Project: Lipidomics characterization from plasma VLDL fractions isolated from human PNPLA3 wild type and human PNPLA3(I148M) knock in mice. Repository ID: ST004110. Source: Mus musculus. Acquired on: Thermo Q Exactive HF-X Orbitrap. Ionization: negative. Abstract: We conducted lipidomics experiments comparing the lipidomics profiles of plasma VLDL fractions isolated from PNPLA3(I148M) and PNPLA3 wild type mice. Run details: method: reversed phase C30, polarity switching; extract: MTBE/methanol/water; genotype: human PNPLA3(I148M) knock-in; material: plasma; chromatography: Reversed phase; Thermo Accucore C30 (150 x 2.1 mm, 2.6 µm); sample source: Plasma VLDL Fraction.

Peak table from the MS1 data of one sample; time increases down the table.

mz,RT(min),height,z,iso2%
314.1091,20.41,7.5e4,-,-
482.4673,20.41,5.8e4,-,-
262.1238,20.43,7.9e4,-,-
719.5884,20.43,7.7e4,-,-
401.9256,20.43,5.2e4,-,-
250.1599,20.44,7.4e4,-,-
313.0467,20.46,1.2e5,-,-
743.5960,20.46,9.3e4,-,-
840.9465,20.46,6.6e4,-,-
386.1302,20.47,9.2e4,-,-
249.1165,20.47,9.2e4,-,-
500.9068,20.47,9.0e4,-,-
521.9147,20.47,8.0e4,-,-
245.9891,20.49,1.0e5,-,-
264.9345,20.49,9.1e4,-,-
414.1249,20.50,1.0e5,-,-
604.8515,20.50,1.0e5,-,-
995.8798,20.50,9.3e4,-,-
344.0912,20.50,8.8e4,-,-
411.3849,20.50,8.8e4,-,-
264.0953,20.50,7.2e4,-,-
244.1068,20.52,8.2e4,-,-
496.4824,20.52,7.8e4,-,-
514.9219,20.52,5.4e4,-,-
596.5715,20.53,1.2e5,-,-
553.5024,20.53,1.0e5,-,-
399.9603,20.53,9.8e4,-,-
455.4114,20.55,9.8e4,-,-
372.1270,20.55,8.2e4,-,-
538.9265,20.55,7.9e4,-,-
231.0486,20.55,7.7e4,-,-
268.9079,20.55,6.1e4,-,-
552.5452,20.56,1.1e5,-,-
315.1428,20.56,6.7e4,-,-
497.4591,20.56,5.8e4,-,-
375.1644,20.57,1.0e5,-,-
763.6051,20.57,6.5e4,-,-
241.0948,20.59,1.1e5,-,-
345.9828,20.59,9.1e4,-,-
346.9977,20.59,8.1e4,-,-
